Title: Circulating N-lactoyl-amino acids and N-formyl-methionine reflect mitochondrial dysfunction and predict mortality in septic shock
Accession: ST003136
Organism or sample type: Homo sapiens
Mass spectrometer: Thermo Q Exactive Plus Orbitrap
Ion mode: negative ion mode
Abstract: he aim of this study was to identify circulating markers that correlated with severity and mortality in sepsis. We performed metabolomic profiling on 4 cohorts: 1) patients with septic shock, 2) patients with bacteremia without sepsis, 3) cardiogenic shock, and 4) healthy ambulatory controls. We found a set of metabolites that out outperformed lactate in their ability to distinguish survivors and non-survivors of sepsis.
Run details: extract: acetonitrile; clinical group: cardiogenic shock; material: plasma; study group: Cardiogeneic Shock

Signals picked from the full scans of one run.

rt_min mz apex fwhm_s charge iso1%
1.48 135.012 2.0e4 20 - -
1.48 368.985 1.6e4 8 - -
1.50 127.077 1.9e4 53 - -
1.50 156.921 1.9e4 26 - -
1.50 192.911 1.7e4 36 - -
1.50 84.021 1.3e4 57 - -
1.52 170.833 1.9e4 26 - -
1.52 136.015 1.2e4 13 - -
1.52 152.047 1.1e4 29 - -
1.55 101.058 2.0e4 26 - -
1.55 116.080 1.6e4 82 - -
1.55 141.023 1.5e4 13 - -
1.57 154.936 1.9e4 100 - -
1.57 214.071 1.6e4 185 - -
1.57 216.863 1.2e4 32 - -
1.57 150.031 1.1e4 11 - -
1.57 164.047 1.0e4 19 - -
1.59 144.030 1.2e4 25 - -
1.63 157.006 1.2e4 46 - -
1.63 166.051 1.1e4 7 - -
1.63 240.882 1.0e4 11 - -
1.66 141.067 1.7e4 192 - -
1.66 95.986 1.6e4 172 - -
1.66 167.021 1.2e4 17 - -
1.66 158.944 1.0e4 13 - -
1.66 132.954 9.8e3 11 - -
1.68 138.056 1.8e4 97 - -
1.68 271.041 1.1e4 13 - -
1.70 134.943 2.1e4 161 - -
1.70 371.105 1.5e4 149 - -
1.70 254.859 1.5e4 15 - -
1.70 137.072 1.4e4 140 - -
1.72 132.921 2.0e4 100 - -
1.72 152.884 1.5e4 21 - -
1.72 160.949 9.4e3 11 - -
1.74 148.052 8.9e3 12 - -
1.77 103.022 1.2e4 30 - -
1.79 220.971 1.6e4 134 - -
1.79 121.014 1.4e4 124 - -
1.81 91.022 1.5e4 83 - -
1.81 417.323 1.0e4 7 - -
1.81 145.087 9.8e3 16 - -
1.81 116.046 9.6e3 17 - -
1.83 122.000 1.6e4 145 - -
1.83 221.067 1.4e4 24 - -
1.83 277.096 1.4e4 85 - -
1.83 169.087 1.4e4 32 - -
1.83 101.065 1.3e4 12 - -
1.83 301.052 1.2e4 13 - -
1.85 123.009 2.1e4 83 - -
1.85 236.919 1.5e4 65 - -
1.85 242.104 1.4e4 70 - -
1.85 136.999 1.2e4 17 - -
1.88 229.051 1.4e4 5 - -
1.88 254.859 1.1e4 17 - -
1.90 110.899 2.2e4 49 - -
1.90 168.030 1.6e4 67 - -
1.90 198.897 1.5e4 104 - -
1.90 135.030 1.4e4 59 - -
1.90 178.973 1.1e4 33 - -
1.90 161.036 9.9e3 13 - -
1.92 135.921 1.9e4 79 - -
1.94 302.891 1.3e4 139 - -
1.99 140.986 1.9e4 102 - -
1.99 141.011 1.8e4 45 - -
1.99 134.918 1.5e4 91 - -
1.99 320.888 1.0e4 15 - -
1.99 180.042 1.0e4 36 - -
2.01 316.045 1.2e4 13 - -
2.01 77.970 1.1e4 15 - -
2.01 158.970 9.8e3 29 - -
2.01 98.036 9.0e3 13 - -
2.03 166.015 1.0e4 11 - -
2.05 214.867 1.7e4 99 - -
2.05 230.917 1.1e4 58 - -
2.05 143.046 1.1e4 44 - -
2.05 155.072 8.4e3 5 - -
2.07 295.086 1.3e4 50 - -
2.07 132.030 1.1e4 24 - -
2.07 264.869 9.5e3 19 - -
2.10 270.935 1.8e4 97 - -
2.10 166.957 1.3e4 21 - -
2.10 106.059 1.1e4 65 - -
2.10 307.915 1.1e4 11 - -
2.10 163.040 1.0e4 16 - -
2.10 148.970 8.9e3 16 - -
2.12 161.003 9.2e3 20 - -
2.12 135.056 8.7e3 11 - -
2.14 152.884 1.2e4 11 - -
2.14 172.062 1.2e4 12 - -
2.16 175.001 1.4e4 112 - -
2.18 225.912 1.6e4 86 - -
2.18 141.023 1.6e4 8 - -
2.18 211.922 1.0e4 16 - -
2.18 161.958 9.6e3 22 - -
2.18 101.058 8.7e3 9 - -
2.21 98.976 2.2e4 138 - -
2.21 275.036 1.1e4 45 - -
2.25 162.056 1.1e4 22 - -
2.25 144.030 9.1e3 13 - -
2.27 132.954 9.2e3 21 - -
2.32 125.900 1.5e4 16 - -
2.32 241.120 1.1e4 32 - -
2.32 410.905 8.9e3 7 - -
2.34 138.988 1.7e4 149 - -
2.34 221.067 1.2e4 32 - -
2.34 152.047 1.1e4 12 - -
2.36 301.052 1.0e4 30 - -
2.36 105.019 9.2e3 9 - -
2.38 159.103 9.4e3 26 - -
2.38 163.051 9.2e3 13 - -
2.38 245.953 9.2e3 33 - -
2.38 305.023 8.9e3 7 - -
2.41 240.908 1.8e4 140 - -
2.41 265.904 1.1e4 9 - -
2.41 147.963 9.4e3 20 - -
2.43 394.103 1.4e4 9 - -
2.43 158.944 1.3e4 85 - -
2.43 339.200 1.1e4 12 - -
2.43 98.952 1.1e4 44 - -
2.43 127.997 8.9e3 12 - -
2.45 311.296 1.1e4 11 - -
2.45 331.959 1.1e4 7 - -
2.45 265.148 1.0e4 22 - -
2.47 215.994 1.5e4 376 - -
2.47 307.915 1.1e4 70 - -
2.49 163.040 7.9e3 12 - -
2.52 185.118 1.1e4 29 - -
2.52 164.047 1.0e4 12 - -
2.54 79.030 2.1e4 157 - -
2.54 80.002 1.4e4 135 - -
2.56 141.023 2.1e4 21 - -
2.56 103.015 1.6e4 186 - -
2.56 162.968 1.5e4 58 - -
2.56 132.030 9.0e3 25 - -
2.58 193.009 9.5e3 26 - -
2.60 200.890 2.2e4 119 - -
2.60 109.052 1.1e4 12 - -
2.60 189.927 9.3e3 15 - -
2.63 196.843 1.4e4 28 - -
2.63 265.904 1.2e4 25 - -
2.63 298.867 1.2e4 29 - -
2.63 152.884 1.1e4 25 - -
2.65 125.900 1.7e4 32 - -
2.65 125.005 1.2e4 24 - -
2.65 374.006 1.1e4 22 - -
2.65 298.924 9.8e3 33 - -
2.65 97.013 9.7e3 12 - -
2.67 216.013 1.4e4 175 - -
2.67 163.994 1.0e4 21 - -
2.69 139.999 7.7e3 11 - -
2.71 141.023 2.2e4 12 - -
2.71 214.940 2.0e4 100 - -
2.71 238.885 1.9e4 97 - -
2.71 305.922 1.1e4 44 - -
2.71 148.970 9.3e3 21 - -
2.74 185.963 1.3e4 70 - -
2.74 180.992 1.2e4 61 - -
2.74 217.012 1.2e4 33 - -
2.74 276.943 1.1e4 66 - -
2.74 185.082 1.1e4 13 - -
2.74 173.082 1.0e4 24 - -
2.74 136.015 9.8e3 9 - -
2.74 346.930 8.6e3 8 - -
2.74 271.041 8.5e3 15 - -
2.76 194.940 1.9e4 103 - -
2.76 143.035 1.0e4 36 - -
2.78 140.962 1.6e4 73 - -
2.78 248.895 1.5e4 107 - -
2.78 244.982 1.1e4 25 - -
2.78 339.200 8.1e3 16 - -
2.80 302.865 1.4e4 107 - -
2.80 273.917 1.1e4 17 - -
2.80 336.862 9.5e3 11 - -
2.82 110.000 2.2e4 124 - -
2.82 304.857 1.1e4 20 - -
2.82 162.983 9.9e3 58 - -
2.82 205.160 9.7e3 13 - -
2.82 147.963 9.6e3 11 - -
2.85 193.009 8.9e3 28 - -
2.85 100.973 8.2e3 5 - -
2.87 247.985 1.0e4 15 - -
2.87 150.056 1.0e4 13 - -
2.89 206.950 2.2e4 131 - -
2.89 265.930 1.4e4 102 - -
2.91 310.878 1.9e4 73 - -
2.91 240.882 1.3e4 69 - -
2.91 322.885 1.1e4 32 - -
2.93 264.869 1.1e4 28 - -
2.93 236.919 1.1e4 30 - -
2.96 197.994 1.3e4 73 - -
2.98 201.020 1.7e4 106 - -
2.98 142.041 1.6e4 243 - -
2.98 320.888 1.5e4 85 - -
2.98 258.987 1.4e4 78 - -
2.98 111.045 1.1e4 12 - -
2.98 217.012 1.0e4 16 - -
2.98 154.015 8.4e3 13 - -
3.00 295.086 1.3e4 61 - -
3.00 172.929 1.1e4 12 - -
